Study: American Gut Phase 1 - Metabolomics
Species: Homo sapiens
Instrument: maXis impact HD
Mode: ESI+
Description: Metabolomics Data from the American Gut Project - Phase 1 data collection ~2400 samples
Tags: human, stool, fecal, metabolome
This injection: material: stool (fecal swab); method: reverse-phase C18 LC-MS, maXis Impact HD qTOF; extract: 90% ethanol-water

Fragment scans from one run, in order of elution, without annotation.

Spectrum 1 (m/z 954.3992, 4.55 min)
# m/z RA
954.4023 1.000
385.0869 0.209
173.0887 0.172
295.7379 0.115
553.7443 0.108
483.2457 0.105
899.4219 0.101
461.0900 0.095
552.2984 0.095
379.0198 0.091
718.2617 0.091
826.4387 0.091
649.6034 0.088
951.4811 0.088

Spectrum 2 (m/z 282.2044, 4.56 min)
# m/z RA
282.2072 1.000
172.9788 0.111
167.0628 0.108
265.1808 0.098
108.0463 0.089
203.1517 0.089
177.1120 0.086
245.0932 0.086
208.0855 0.083
179.1770 0.076
202.9594 0.073
167.0357 0.070
277.1185 0.067
155.1751 0.060

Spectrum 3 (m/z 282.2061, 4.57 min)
# m/z RA
282.2040 1.000
214.9741 0.097
116.0580 0.084
124.0783 0.070
89.0585 0.068
115.9492 0.062
263.1588 0.062
258.9124 0.059
269.1150 0.054
265.2220 0.051
275.9486 0.049
269.1620 0.046

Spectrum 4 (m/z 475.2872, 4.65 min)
# m/z RA
475.2889 1.000
473.2724 0.163
219.1379 0.137
432.1718 0.137
169.0747 0.121
128.0587 0.107
357.0122 0.104
469.0963 0.101
468.3121 0.098
472.2532 0.098
119.0845 0.094
400.2014 0.091
191.1758 0.088
294.1073 0.088

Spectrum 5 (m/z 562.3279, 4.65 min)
# m/z RA
425.1354 1.000
243.1508 0.864
560.3117 0.864
504.0602 0.841
135.1178 0.818
105.0536 0.796
319.8836 0.773
543.1343 0.773
145.0986 0.750
219.1370 0.750
413.1865 0.750
292.9823 0.727
319.2186 0.705
133.0823 0.659

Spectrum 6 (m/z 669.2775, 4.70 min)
# m/z RA
669.2706 1.000
87.0426 0.208
549.2163 0.169
609.2579 0.151
227.1519 0.148
281.0216 0.124
360.9832 0.121
325.0054 0.118
107.0820 0.106
465.9831 0.103
307.1725 0.097
431.8862 0.097
585.9865 0.097
667.2719 0.097

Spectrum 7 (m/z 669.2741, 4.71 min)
# m/z RA
669.2695 1.000
611.7750 0.161
549.2379 0.148
609.2490 0.144
340.1734 0.134
260.1907 0.124
393.2202 0.120
480.1227 0.117
491.1997 0.113
510.0475 0.113
209.1397 0.110
235.0545 0.110
478.2706 0.110
530.2685 0.100

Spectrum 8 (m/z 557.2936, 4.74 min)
# m/z RA
557.2945 1.000
117.0896 0.059
175.1319 0.033
555.2662 0.033
237.1352 0.025
541.3983 0.025
542.4029 0.025
99.0818 0.023
439.2635 0.023
131.0703 0.022
464.2484 0.022
133.0854 0.022
542.9727 0.020
165.9197 0.017

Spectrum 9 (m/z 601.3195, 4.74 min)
# m/z RA
601.3179 1.000
599.2638 0.126
598.2915 0.057
399.2619 0.035
366.0820 0.033
598.7887 0.033
599.4343 0.031
287.1691 0.029
429.6966 0.028
486.1185 0.028
217.1288 0.027
333.0290 0.027
215.1255 0.026
516.2939 0.026

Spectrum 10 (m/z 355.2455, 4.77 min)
# m/z RA
355.2485 1.000
353.2405 0.163
353.1565 0.153
161.1318 0.136
337.1752 0.136
335.7149 0.126
151.0412 0.119
202.0243 0.102
228.1056 0.085
142.9588 0.078
187.1482 0.078
149.0273 0.075
178.1008 0.075
219.1743 0.075

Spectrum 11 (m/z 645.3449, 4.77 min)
# m/z RA
645.3455 1.000
642.3889 0.082
87.0413 0.077
285.1815 0.073
625.4022 0.059
209.1073 0.052
271.1545 0.052
308.0049 0.052
598.9072 0.052
606.9802 0.052
385.2161 0.050
501.1635 0.048
217.1309 0.046
220.9372 0.046

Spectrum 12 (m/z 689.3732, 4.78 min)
# m/z RA
689.3748 1.000
98.9828 0.092
252.0746 0.092
245.2306 0.089
371.1291 0.089
568.3066 0.086
329.0304 0.083
519.2872 0.083
566.6717 0.083
447.0092 0.080
499.0182 0.080
107.0863 0.077
219.1328 0.077
686.3823 0.077

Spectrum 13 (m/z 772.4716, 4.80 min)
# m/z RA
772.4637 1.000
215.1279 0.793
369.0028 0.220
259.1480 0.202
231.2397 0.165
277.0713 0.161
304.1882 0.156
247.1655 0.151
391.2336 0.151
635.0187 0.151
383.1960 0.147
201.0671 0.142
314.1033 0.142
405.1461 0.138

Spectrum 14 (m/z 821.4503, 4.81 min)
# m/z RA
821.4534 1.000
215.1292 0.124
817.4645 0.113
143.0865 0.101
719.0583 0.101
524.5059 0.093
609.6550 0.088
641.3215 0.088
460.2009 0.082
463.2561 0.082
141.0568 0.080
355.2720 0.080
233.1409 0.077
725.3506 0.077

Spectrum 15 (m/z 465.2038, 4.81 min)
# m/z RA
465.2099 1.000
147.1161 0.163
405.1898 0.151
449.2673 0.139
84.9588 0.130
385.2115 0.130
407.2288 0.126
162.1369 0.108
205.1968 0.108
233.0450 0.108
98.0555 0.105
349.1951 0.102
463.1852 0.099
133.1030 0.096

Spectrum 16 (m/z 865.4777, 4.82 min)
# m/z RA
865.4772 1.000
861.5355 0.169
787.4313 0.108
227.1295 0.098
593.3123 0.096
177.1156 0.092
127.0802 0.089
565.1364 0.089
131.0677 0.085
425.2568 0.078
163.1501 0.076
437.2009 0.069
591.2354 0.064
702.4334 0.064

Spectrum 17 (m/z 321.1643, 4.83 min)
# m/z RA
321.1684 1.000
171.1379 0.144
187.1495 0.134
229.0564 0.115
262.1475 0.115
135.1109 0.099
263.1279 0.099
224.2148 0.096
237.8123 0.096
291.1179 0.083
319.1956 0.083
118.0866 0.073
273.8516 0.064
79.0552 0.054

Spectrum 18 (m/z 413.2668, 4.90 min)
# m/z RA
413.2698 1.000
411.1975 0.224
113.9604 0.179
291.1548 0.169
340.8903 0.162
323.2016 0.124
382.3177 0.117
229.1068 0.110
133.0889 0.107
136.0088 0.103
267.1623 0.103
343.1299 0.097
129.9753 0.086
198.0387 0.083

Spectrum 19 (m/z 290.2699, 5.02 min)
# m/z RA
290.2662 1.000
288.2487 0.280
242.2483 0.223
243.2558 0.147
116.0719 0.079
254.0106 0.072
98.0989 0.070
227.1093 0.063
153.1260 0.061
188.9241 0.061
81.0697 0.059
102.0529 0.057
159.1192 0.057
272.2641 0.055

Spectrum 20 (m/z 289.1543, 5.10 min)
# m/z RA
289.1526 1.000
116.0692 0.580
242.2453 0.496
97.0624 0.144
88.0727 0.114
102.0534 0.110
230.1617 0.093
272.2624 0.093

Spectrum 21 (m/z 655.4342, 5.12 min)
# m/z RA
371.2575 1.000
389.2690 0.600
325.2539 0.534
372.2602 0.214
655.4357 0.208
353.2471 0.141
326.2570 0.137
147.1171 0.126
390.2721 0.080
98.9835 0.068
335.2386 0.068
307.2397 0.063
354.2529 0.063
213.1659 0.041

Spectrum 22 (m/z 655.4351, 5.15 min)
# m/z RA
371.2585 1.000
389.2666 0.527
325.2522 0.413
372.2601 0.259
655.4316 0.158
353.2519 0.149
147.1186 0.141
390.2751 0.122
326.2513 0.110
357.1446 0.064
335.2408 0.063
165.1279 0.060
267.1717 0.058
98.9838 0.054

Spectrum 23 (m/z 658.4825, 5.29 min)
# m/z RA
117.0902 1.000
175.1343 0.778
233.1738 0.587
357.1501 0.234
655.3352 0.224
118.0962 0.191
343.1308 0.164
234.1791 0.128
99.0792 0.126
291.2142 0.123
658.4809 0.123
541.3856 0.106
483.3755 0.093
141.1255 0.091

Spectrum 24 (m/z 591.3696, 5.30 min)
# m/z RA
591.3702 1.000
133.0835 0.069
589.3888 0.064
554.3409 0.060
213.1169 0.049
559.3221 0.045
545.3694 0.043
217.2023 0.041
468.8036 0.040
151.1498 0.039
341.1355 0.037
451.2592 0.037
523.0706 0.037
395.2410 0.036

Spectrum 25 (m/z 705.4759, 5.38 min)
# m/z RA
357.2796 1.000
355.2628 0.294
358.2766 0.190
373.2756 0.118
376.2966 0.106
215.1819 0.077
703.3273 0.072
135.1197 0.069
338.2531 0.069
279.2114 0.068
221.1537 0.064
171.1126 0.063
175.1469 0.063
176.1517 0.062

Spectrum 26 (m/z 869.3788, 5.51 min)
# m/z RA
869.3831 1.000
809.3489 0.259
394.2789 0.175
788.0851 0.148
735.3425 0.145
489.3730 0.138
139.1003 0.131
509.2451 0.131
745.4432 0.131
309.2227 0.128
387.1400 0.125
169.1018 0.121
437.2524 0.121
443.2617 0.115

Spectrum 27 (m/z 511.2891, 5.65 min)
# m/z RA
511.2909 1.000
509.2505 0.112
509.3078 0.083
450.2067 0.073
133.0845 0.063
449.2133 0.063
175.1562 0.060
389.1781 0.054
509.1872 0.048
452.2128 0.046
391.1506 0.044
451.2352 0.044
466.3264 0.044
201.1243 0.039

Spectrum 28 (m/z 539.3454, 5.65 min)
# m/z RA
87.0443 1.000
537.2661 0.487
145.0842 0.288
479.2612 0.272
199.1690 0.234
157.1199 0.218
417.2242 0.168
88.0438 0.161
95.0837 0.146
417.2633 0.142
203.1261 0.139
303.2367 0.104
537.3312 0.101
99.0769 0.098

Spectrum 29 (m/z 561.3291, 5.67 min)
# m/z RA
561.3215 1.000
515.3166 0.192
512.3401 0.097
201.1647 0.064
458.2752 0.064
559.3676 0.056
119.0879 0.055
385.1964 0.054
101.0975 0.050
121.1087 0.048
187.1444 0.046
497.3459 0.046
202.1720 0.044
473.2798 0.044

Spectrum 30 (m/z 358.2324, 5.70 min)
# m/z RA
177.1635 1.000
95.0864 0.251
135.1154 0.227
107.0864 0.200
121.1032 0.196
93.0688 0.172
109.1020 0.150
297.2041 0.130
178.1669 0.126
97.0978 0.123
281.2174 0.104
99.0797 0.092
237.1861 0.089
298.2036 0.082

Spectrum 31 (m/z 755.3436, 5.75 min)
# m/z RA
755.3464 1.000
753.3676 0.756
695.3290 0.385
693.3489 0.152
635.3010 0.145
513.2853 0.140
253.1964 0.105
131.0895 0.104
515.2630 0.102
453.2613 0.091
633.3141 0.090
271.2082 0.086
455.2362 0.083
281.2624 0.079

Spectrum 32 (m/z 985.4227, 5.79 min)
# m/z RA
985.4248 1.000
983.4399 0.390
363.2294 0.213
303.2123 0.199
625.3348 0.154
925.4409 0.142
925.4088 0.132
181.1019 0.118
981.4303 0.111
171.1193 0.106
415.4709 0.106
928.4266 0.104
683.3376 0.099
236.1602 0.095

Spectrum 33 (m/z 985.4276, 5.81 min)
# m/z RA
985.4318 1.000
983.4369 0.166
685.3266 0.091
188.1047 0.087
364.2308 0.077
157.1025 0.073
981.4334 0.071
925.5150 0.070
363.2232 0.063
926.4020 0.063
925.4146 0.061
865.4019 0.060
363.2056 0.056
424.2535 0.056

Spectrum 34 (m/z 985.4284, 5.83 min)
# m/z RA
985.4367 1.000
983.4366 0.533
925.4009 0.241
981.4507 0.201
623.3310 0.171
131.0833 0.166
625.2947 0.141
685.3174 0.133
145.1046 0.131
865.3949 0.126
806.3773 0.118
424.2967 0.111
863.3998 0.106
195.1200 0.098

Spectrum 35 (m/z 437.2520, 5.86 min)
# m/z RA
437.2523 1.000
283.1783 0.198
423.3286 0.171
317.2083 0.157
133.0849 0.146
177.1626 0.115
319.1948 0.099
377.2362 0.091
89.0589 0.081
233.1930 0.076
367.6772 0.074
435.2389 0.071
112.0854 0.067
371.3460 0.050

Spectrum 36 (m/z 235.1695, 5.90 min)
# m/z RA
235.1712 1.000
179.1107 0.109
180.1096 0.101
135.0799 0.054
190.0576 0.030
133.0954 0.022

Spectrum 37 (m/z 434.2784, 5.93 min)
# m/z RA
177.1633 1.000
357.2242 0.435
121.1033 0.312
178.1657 0.289
297.1992 0.144
237.1882 0.130
377.2283 0.101
79.0549 0.097
355.2550 0.095
322.1311 0.079
165.1166 0.067
179.1476 0.067
225.1724 0.065
432.5310 0.065

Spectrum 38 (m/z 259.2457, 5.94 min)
# m/z RA
230.2481 1.000
240.2329 0.449
259.2455 0.276
231.2504 0.099
212.2414 0.046
232.2493 0.027
171.0315 0.021

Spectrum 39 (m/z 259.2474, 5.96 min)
# m/z RA
230.2481 1.000
240.2322 0.443
259.2448 0.291
231.2500 0.227
212.2380 0.107
241.2367 0.068
232.2492 0.020

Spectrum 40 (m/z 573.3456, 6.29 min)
# m/z RA
573.3473 1.000
133.0870 0.212
89.0597 0.167
570.8687 0.162
571.3715 0.137
177.1118 0.126
562.3516 0.111
562.8524 0.071
221.1383 0.067
247.2055 0.061
121.0640 0.058
227.1997 0.057
243.1514 0.057
451.2337 0.056

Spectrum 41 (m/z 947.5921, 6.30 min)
# m/z RA
947.5916 1.000
943.6467 0.099
944.6346 0.049
945.6383 0.037
133.0846 0.030
861.4861 0.025
291.2340 0.022
862.4874 0.017
89.0603 0.015
87.0424 0.015
825.4361 0.015
177.1122 0.013
249.1625 0.012
699.3769 0.011

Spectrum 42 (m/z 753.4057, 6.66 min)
# m/z RA
753.4019 1.000
751.5184 0.531
751.4203 0.405
691.4036 0.168
693.3880 0.165
573.3365 0.132
750.4918 0.117
692.4136 0.080
633.3615 0.068
325.2695 0.067
694.4090 0.067
751.1079 0.059
751.5842 0.056
149.1347 0.055

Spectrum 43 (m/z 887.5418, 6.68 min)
# m/z RA
887.5355 1.000
884.5997 0.375
883.5940 0.345
885.4589 0.138
131.0689 0.100
145.1015 0.097
885.6138 0.093
271.1519 0.087
333.2380 0.087
81.0710 0.081
147.1178 0.080
866.1854 0.076
408.3029 0.074
325.2791 0.068

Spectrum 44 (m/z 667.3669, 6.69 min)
# m/z RA
667.3683 1.000
665.3920 0.557
607.3416 0.166
547.3262 0.159
664.4709 0.126
487.3032 0.120
427.2823 0.106
608.3501 0.102
663.4630 0.097
485.3234 0.083
325.2744 0.082
548.3289 0.057
664.3854 0.050
545.3669 0.042

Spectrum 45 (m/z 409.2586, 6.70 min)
# m/z RA
409.2542 1.000
349.2318 0.131
98.9869 0.035
221.1409 0.035
246.7180 0.032
405.0237 0.032
86.0947 0.031
289.2153 0.031
294.1429 0.030
109.1045 0.028
177.0701 0.027
348.2882 0.026
139.0529 0.025
347.1823 0.025

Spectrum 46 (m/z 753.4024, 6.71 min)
# m/z RA
753.4050 1.000
751.4258 0.342
751.5146 0.234
693.3878 0.193
750.5015 0.118
633.3617 0.113
513.3234 0.105
573.3432 0.085
631.3757 0.080
694.3951 0.079
691.4105 0.069
157.1215 0.060
514.3215 0.046
145.1031 0.044

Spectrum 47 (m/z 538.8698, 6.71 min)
# m/z RA
89.0597 1.000
177.1131 0.467
133.0856 0.400
530.3599 0.330
439.2539 0.300
530.8659 0.280
210.1177 0.264
146.0933 0.181
144.0789 0.163
538.8660 0.141
151.0741 0.131
199.1249 0.131
175.0943 0.121
276.1557 0.119

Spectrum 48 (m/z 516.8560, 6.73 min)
# m/z RA
133.0871 1.000
89.0595 0.880
177.1127 0.537
508.3464 0.412
516.8543 0.271
508.8472 0.253
417.2388 0.249
188.1031 0.227
254.1383 0.222
80.0545 0.200
210.1166 0.184
166.0932 0.163
271.2608 0.163
323.2292 0.153

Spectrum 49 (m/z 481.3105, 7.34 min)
# m/z RA
481.3078 1.000
283.2625 0.605
177.1143 0.150
133.0874 0.140
284.2670 0.139
89.0600 0.136
239.2407 0.045
124.0810 0.039
199.1324 0.038
166.0905 0.029
131.0713 0.026
221.1379 0.023
87.0441 0.021
285.2641 0.021

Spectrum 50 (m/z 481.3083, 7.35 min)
# m/z RA
481.3097 1.000
283.2643 0.354
89.0590 0.093
133.0850 0.056
284.2661 0.051
177.1151 0.050
479.3373 0.033
210.1220 0.024
188.1035 0.023
221.1344 0.022
109.0988 0.017
144.0818 0.017
285.2634 0.017
441.2679 0.016

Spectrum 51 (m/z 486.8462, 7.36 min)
# m/z RA
133.0852 1.000
89.0582 0.842
177.1152 0.403
478.3325 0.367
210.1194 0.360
373.2178 0.347
283.2614 0.324
188.1026 0.281
373.7181 0.191
124.0812 0.176
232.1284 0.171
83.0862 0.163
80.0559 0.161
155.1021 0.161

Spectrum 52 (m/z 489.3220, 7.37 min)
# m/z RA
489.3227 1.000
89.0591 0.221
133.0849 0.214
177.1109 0.122
478.3347 0.084
373.2151 0.080
283.2651 0.079
102.0670 0.054
210.1181 0.050
211.2418 0.048
315.2301 0.048
486.8423 0.047
107.0720 0.046
188.1029 0.045

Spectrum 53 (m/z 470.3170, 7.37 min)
# m/z RA
467.3084 1.000
467.8140 0.927
283.2624 0.897
89.0594 0.547
133.0851 0.413
468.3144 0.322
177.1139 0.209
155.1008 0.131
468.8136 0.127
199.1269 0.116
221.1400 0.090
124.0808 0.083
135.1046 0.079
111.1178 0.076

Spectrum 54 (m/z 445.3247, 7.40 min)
# m/z RA
89.0604 1.000
177.1127 0.556
133.0849 0.487
283.2643 0.250
155.0986 0.218
124.0820 0.179
175.0929 0.158
199.1227 0.152
239.1506 0.142
190.1262 0.123
341.1970 0.115
221.1382 0.111
87.0458 0.092
132.9931 0.090

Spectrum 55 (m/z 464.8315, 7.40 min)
# m/z RA
133.0883 1.000
456.3196 0.849
89.0591 0.752
351.2062 0.565
177.1115 0.328
462.2574 0.252
239.1527 0.247
254.1346 0.242
221.1307 0.212
131.0992 0.197
459.5173 0.197
127.1440 0.187
289.1612 0.187
344.3394 0.187

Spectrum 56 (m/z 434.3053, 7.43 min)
# m/z RA
98.9838 1.000
89.0607 0.397
133.0878 0.191
166.0913 0.154
177.1092 0.125
299.2928 0.112
144.0788 0.110
188.1036 0.110
210.1206 0.101
318.2003 0.071
411.2866 0.071
109.1060 0.069
232.1343 0.066
95.0885 0.062

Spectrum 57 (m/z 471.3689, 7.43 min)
# m/z RA
469.3545 1.000
177.1177 0.811
83.0891 0.642
85.1027 0.642
98.0759 0.642
469.2397 0.642
260.2477 0.604
369.2252 0.585
221.1337 0.566
220.1826 0.509
351.2879 0.509
96.0805 0.491
163.1454 0.472
337.2385 0.472

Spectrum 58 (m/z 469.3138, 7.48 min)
# m/z RA
469.3156 1.000
466.5270 0.126
467.5366 0.082
177.1127 0.077
117.0944 0.055
315.2939 0.053
309.2758 0.048
175.1048 0.045
99.0849 0.037
99.1130 0.035
450.3877 0.034
221.1406 0.033
97.1052 0.031
193.1948 0.031

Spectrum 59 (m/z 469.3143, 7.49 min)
# m/z RA
469.3159 1.000
466.5409 0.054
467.5298 0.037
207.1500 0.025
219.2112 0.024
310.2811 0.023
214.1026 0.019
410.6753 0.018
466.3736 0.018
133.0853 0.016
439.9830 0.016
348.0780 0.016
233.9711 0.014
213.0683 0.014

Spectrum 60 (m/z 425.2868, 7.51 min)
# m/z RA
425.2904 1.000
87.0406 0.108
233.1726 0.075
423.1887 0.075
131.0510 0.057
389.2840 0.055
95.0835 0.047
180.9871 0.047
163.1439 0.045
81.0294 0.041
309.2607 0.041
409.3016 0.041
423.5122 0.041
333.1913 0.039

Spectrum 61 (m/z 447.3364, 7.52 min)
# m/z RA
283.2652 1.000
445.2445 0.225
281.1453 0.194
183.1753 0.122
284.2680 0.114
98.9818 0.105
191.1817 0.105
399.2468 0.105
147.0976 0.103
190.1074 0.100
445.2903 0.094
133.0849 0.077
359.0152 0.077
133.1005 0.074

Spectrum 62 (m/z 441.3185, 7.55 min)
# m/z RA
441.3188 1.000
395.2672 0.037
110.0635 0.035
175.0716 0.035
107.0887 0.031
135.1189 0.025
438.4950 0.024
383.3169 0.023
263.2755 0.021
437.2878 0.021
261.2567 0.019
439.2262 0.019

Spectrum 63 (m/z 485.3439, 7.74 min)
# m/z RA
485.3442 1.000
483.3495 0.199
209.1887 0.112
179.1126 0.079
482.3483 0.075
163.0823 0.064
378.0193 0.064
171.1219 0.062
367.2710 0.062
217.0686 0.046
483.2231 0.046
273.1343 0.044
387.3483 0.041
464.3680 0.041

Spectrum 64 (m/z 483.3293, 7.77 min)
# m/z RA
481.3501 1.000
483.3319 0.689
480.5434 0.086
455.0907 0.076
464.3705 0.063
481.5596 0.063
195.2126 0.060
473.3925 0.060
85.0999 0.054
315.1895 0.054
267.1398 0.052
163.1510 0.051
421.3218 0.048
251.0059 0.044

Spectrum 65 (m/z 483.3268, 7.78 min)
# m/z RA
481.3506 1.000
483.3338 0.481
87.0456 0.202
203.1295 0.152
480.5499 0.149
117.0898 0.146
301.2146 0.110
177.0600 0.102
441.2898 0.102
233.1715 0.097
464.2865 0.091
473.7513 0.091
89.0583 0.088
133.0826 0.088

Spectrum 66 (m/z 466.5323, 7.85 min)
# m/z RA
466.5296 1.000
126.0226 0.081
345.2730 0.079
183.1756 0.077
385.2338 0.077
113.0477 0.067
159.1171 0.067
89.0564 0.065
319.1764 0.062
236.1393 0.060
280.2315 0.060
405.3009 0.060
407.3162 0.060
177.1321 0.057

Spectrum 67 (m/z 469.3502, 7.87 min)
# m/z RA
469.3505 1.000
466.5277 0.151
467.5373 0.122
466.3271 0.068
289.2928 0.043
265.8510 0.041
311.2963 0.033
466.3931 0.030
177.1144 0.029
123.1152 0.023
246.1931 0.023
276.1241 0.023
420.0774 0.022
282.0792 0.021

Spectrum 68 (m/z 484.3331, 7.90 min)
# m/z RA
311.2940 1.000
312.2996 0.345
83.0850 0.137
267.2701 0.124
166.0901 0.084
133.0888 0.077
95.0836 0.054
313.3049 0.051
195.1170 0.048
272.7038 0.046
188.0977 0.042
115.1118 0.040
155.1790 0.040
233.2272 0.040

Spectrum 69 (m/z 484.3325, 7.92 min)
# m/z RA
311.2932 1.000
312.3011 0.135
109.1039 0.088
115.1078 0.077
267.2711 0.063
321.0392 0.061
144.0731 0.056
215.0996 0.042
89.0580 0.038
280.7751 0.038
415.2347 0.034
166.0927 0.032
309.3125 0.032
232.1280 0.029

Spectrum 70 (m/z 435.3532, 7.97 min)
# m/z RA
98.9840 1.000
311.2980 0.116
116.9965 0.067
419.3613 0.058
119.0892 0.056
337.0946 0.043
138.9837 0.040
183.2159 0.039
161.1299 0.036
233.1601 0.035
391.1490 0.034
433.2915 0.034
195.1208 0.028
203.1673 0.028

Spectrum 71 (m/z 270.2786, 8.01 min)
# m/z RA
270.2815 1.000
140.0766 0.099
227.2592 0.062
252.2820 0.059

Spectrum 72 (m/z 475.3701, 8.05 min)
# m/z RA
311.2937 1.000
312.2984 0.189
363.1768 0.142
98.9849 0.139
307.1156 0.129
103.0354 0.106
311.3328 0.103
313.3005 0.103
163.0924 0.099
247.0069 0.099
234.1720 0.093
171.0136 0.089
212.9871 0.089
285.2702 0.089

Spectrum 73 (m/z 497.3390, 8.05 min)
# m/z RA
497.3459 1.000
494.5609 0.366
495.5774 0.204
311.2943 0.070
317.3180 0.065
494.0344 0.034
495.4574 0.034
316.2758 0.032
109.1018 0.031
230.9080 0.029
216.9358 0.028
349.0549 0.026
415.3490 0.026
476.3822 0.026

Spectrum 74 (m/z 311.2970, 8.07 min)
# m/z RA
311.2945 1.000
125.0983 0.015
95.0840 0.014
111.1158 0.014
270.2713 0.014
239.2355 0.013
88.0742 0.012
83.0832 0.012
139.0697 0.011
258.2324 0.010
111.0823 0.009
81.0706 0.007

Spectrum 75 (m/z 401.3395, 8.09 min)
# m/z RA
401.3436 1.000
311.2913 0.160
160.1210 0.144
312.2981 0.114
399.3118 0.101
162.1329 0.096
134.1077 0.094
145.0961 0.089
391.9468 0.089
95.0850 0.086
149.1023 0.086
229.1533 0.081
215.1466 0.078
369.3868 0.071

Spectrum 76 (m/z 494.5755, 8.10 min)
# m/z RA
492.5617 1.000
89.0585 0.811
177.1107 0.784
300.3012 0.730
492.3033 0.730
98.9834 0.703
270.3165 0.703
97.1020 0.621
333.1931 0.621
85.1016 0.568
103.0395 0.487
476.3157 0.459
159.0564 0.432

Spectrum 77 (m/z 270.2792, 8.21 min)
# m/z RA
270.2806 1.000
83.0849 0.046
104.0351 0.046
81.0690 0.045
266.9157 0.041
151.1503 0.035

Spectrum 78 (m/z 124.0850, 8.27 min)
# m/z RA
124.0872 1.000
124.0473 0.049

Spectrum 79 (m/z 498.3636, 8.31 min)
# m/z RA
495.5704 1.000
267.1765 0.202
99.0816 0.189
87.0419 0.161
265.1654 0.158
98.9832 0.152
117.0883 0.152
496.5719 0.152
458.3425 0.137
495.3009 0.134
257.2046 0.127
176.7899 0.124
371.8811 0.118
495.5103 0.118

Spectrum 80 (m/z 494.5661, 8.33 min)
# m/z RA
494.5621 1.000
98.9851 0.109
85.0994 0.091
166.1278 0.080
86.0927 0.075
87.0453 0.073
433.3518 0.068
489.8604 0.068
119.0813 0.066
492.5530 0.064
185.1546 0.061
89.0593 0.059
117.0965 0.059
186.1179 0.059

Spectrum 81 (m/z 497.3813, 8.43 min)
# m/z RA
494.5668 1.000
495.5707 0.745
497.3779 0.454
494.5168 0.157
98.9876 0.078
111.1192 0.070
135.1221 0.070
87.0446 0.065
335.2141 0.065
495.3616 0.065
495.5288 0.065
433.2406 0.060
495.3123 0.060
495.4033 0.058

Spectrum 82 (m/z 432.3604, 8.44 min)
# m/z RA
98.9835 1.000
432.3586 0.204
116.9951 0.159
191.1066 0.137
194.9949 0.117
189.0882 0.103
165.0774 0.072
267.1692 0.070
283.2690 0.070
120.0116 0.067
180.9879 0.067
210.9901 0.065
143.1085 0.063
326.3245 0.061

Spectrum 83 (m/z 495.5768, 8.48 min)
# m/z RA
495.5696 1.000
98.9852 0.405
457.3439 0.166
140.8390 0.151
493.2247 0.145
493.3518 0.139
85.1036 0.100
195.0981 0.091
437.2288 0.088
137.1340 0.082
267.8214 0.082
87.0428 0.076
449.2237 0.069
268.3008 0.066

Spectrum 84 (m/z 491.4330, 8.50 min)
# m/z RA
491.4333 1.000
133.0862 0.771
311.2990 0.632
89.0612 0.621
240.1544 0.560
239.1500 0.446
85.1025 0.422
177.1154 0.313
178.1014 0.217
203.1012 0.199
155.1054 0.193
265.0565 0.193
158.1261 0.187
229.1844 0.187

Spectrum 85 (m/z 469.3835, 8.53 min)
# m/z RA
469.3871 1.000
466.5355 0.613
467.5360 0.381
467.2599 0.057
467.3154 0.042
341.2851 0.041
271.3179 0.040
466.4382 0.037
466.4057 0.036
244.2163 0.034
81.0678 0.030
126.0232 0.028
242.2824 0.027
202.1046 0.026

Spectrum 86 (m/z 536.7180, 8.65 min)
# m/z RA
339.3271 1.000
282.2800 0.599
117.0914 0.412
340.3319 0.301
233.1721 0.237
299.3146 0.217
175.1309 0.173
447.2930 0.167
371.1088 0.143
146.1108 0.136
283.2826 0.114
355.0395 0.114
186.1270 0.103
262.2058 0.090

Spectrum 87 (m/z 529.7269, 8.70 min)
# m/z RA
117.0898 1.000
175.1329 0.560
527.3945 0.215
233.1756 0.145
176.1350 0.129
99.0801 0.122
190.9047 0.111
291.2154 0.088
309.2301 0.088
349.2582 0.072
316.1914 0.070
339.3262 0.070
175.0951 0.064
236.2391 0.057

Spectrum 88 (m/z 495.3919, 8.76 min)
# m/z RA
98.9840 1.000
267.1709 0.244
435.3632 0.235
457.3378 0.115
436.3694 0.069
492.5336 0.065
436.4202 0.040
268.1782 0.037
492.4562 0.037
283.1984 0.035
437.3769 0.032
85.1002 0.028
122.0933 0.028
153.0067 0.026

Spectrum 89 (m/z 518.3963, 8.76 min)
# m/z RA
84.0452 1.000
98.9835 0.513
516.3566 0.322
515.3560 0.209
85.0501 0.157
116.9926 0.126
471.2889 0.126
515.4089 0.113
435.3589 0.094
284.2682 0.086
135.1001 0.084
176.1347 0.081
257.9998 0.081
398.3451 0.076

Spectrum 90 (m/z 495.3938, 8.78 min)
# m/z RA
98.9843 1.000
435.3625 0.291
267.1739 0.158
457.3438 0.153
116.9950 0.134
436.3608 0.106
493.2275 0.051
268.1786 0.048
81.0681 0.033
157.1250 0.033
367.7724 0.031
239.1708 0.028
87.0432 0.027
121.0160 0.027

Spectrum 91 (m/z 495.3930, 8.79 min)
# m/z RA
98.9844 1.000
435.3611 0.291
267.1729 0.252
116.9939 0.160
457.3379 0.133
436.3707 0.076
285.1793 0.039
492.5418 0.032
493.5428 0.029
269.2615 0.026
457.1797 0.022
269.1765 0.021
493.2156 0.021
99.0756 0.021
